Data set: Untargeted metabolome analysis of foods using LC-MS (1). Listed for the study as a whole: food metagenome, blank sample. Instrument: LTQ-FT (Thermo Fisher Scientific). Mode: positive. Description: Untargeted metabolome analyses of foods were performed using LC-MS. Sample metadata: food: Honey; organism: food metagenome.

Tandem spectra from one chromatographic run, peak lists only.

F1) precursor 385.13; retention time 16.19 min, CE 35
222.9873(9%)
258.9431(9%)
264.9932(5%)
276.9431(41%)
295.0014(79%)
300.9184(3%)
307.0716(9%)
325.0320(64%)
325.9773(2%)
331.0374(5%)
337.0209(6%)
339.0885(2%)
348.9531(40%)
366.9902(100%)

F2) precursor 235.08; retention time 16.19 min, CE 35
96.9853(8%)
138.9304(8%)
144.9448(10%)
156.9022(8%)
163.0289(6%)
175.0378(7%)
179.1134(16%)
181.0494(11%)
188.9837(28%)
190.8992(6%)
199.0474(24%)
205.0979(6%)
207.1444(15%)
217.0520(100%)

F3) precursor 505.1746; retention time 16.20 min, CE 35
254.0609(4%)
289.2332(4%)
310.1840(12%)
311.3488(4%)
324.9430(70%)
325.9974(8%)
342.3437(14%)
397.2271(11%)
406.1728(5%)
477.8182(13%)
486.2472(71%)
487.1615(100%)
488.0215(9%)
495.2353(5%)

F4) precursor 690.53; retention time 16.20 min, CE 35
316.9735(30%)
404.2106(17%)
528.2586(100%)
537.8582(17%)
672.7023(55%)

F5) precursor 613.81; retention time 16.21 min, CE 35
317.3281(24%)
362.3631(46%)
414.7084(24%)
415.3222(41%)
443.1125(100%)
451.2230(27%)
484.2955(52%)
485.2678(26%)
493.3541(52%)
528.4774(26%)
532.2068(23%)
532.9047(27%)
595.1977(75%)
596.2888(35%)

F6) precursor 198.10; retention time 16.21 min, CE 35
162.8102(29%)
179.9207(100%)
180.8536(6%)

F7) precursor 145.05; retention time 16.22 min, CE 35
84.9321(6%)
96.8566(2%)
98.8950(15%)
126.8799(100%)

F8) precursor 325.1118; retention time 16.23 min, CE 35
126.9877(4%)
127.9605(3%)
162.8970(6%)
163.9801(4%)
254.0292(7%)
260.1786(8%)
269.1802(65%)
270.2223(4%)
271.9764(24%)
289.2363(16%)
289.9028(100%)
308.0161(30%)
309.0938(4%)
316.7966(4%)

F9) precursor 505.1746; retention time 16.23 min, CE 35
162.9193(9%)
178.1522(10%)
271.0659(9%)
325.1240(24%)
335.3901(13%)
343.3077(22%)
361.4258(11%)
415.1710(11%)
434.0266(13%)
458.2711(23%)
467.3174(16%)
486.2955(32%)
487.1388(100%)
491.2609(27%)

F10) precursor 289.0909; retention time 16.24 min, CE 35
126.9883(26%)
144.8950(9%)
162.9346(9%)
187.0502(6%)
198.9564(12%)
210.9912(14%)
223.0934(12%)
229.0794(7%)
241.0723(7%)
243.0904(8%)
253.0291(36%)
261.0326(7%)
270.9668(100%)
280.1660(7%)

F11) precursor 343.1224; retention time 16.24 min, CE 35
181.0892(10%)
192.1368(8%)
199.1435(8%)
211.2382(14%)
214.0893(9%)
215.1277(9%)
249.0338(11%)
253.2025(15%)
279.1970(10%)
289.2532(13%)
307.2955(23%)
315.3524(8%)
325.0740(100%)
326.0442(21%)

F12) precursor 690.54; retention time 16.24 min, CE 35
374.0009(60%)
438.9324(100%)
480.3970(27%)
509.4498(46%)
527.3242(22%)
562.2263(62%)
567.0750(62%)
570.2764(17%)
655.3455(74%)
673.4548(66%)
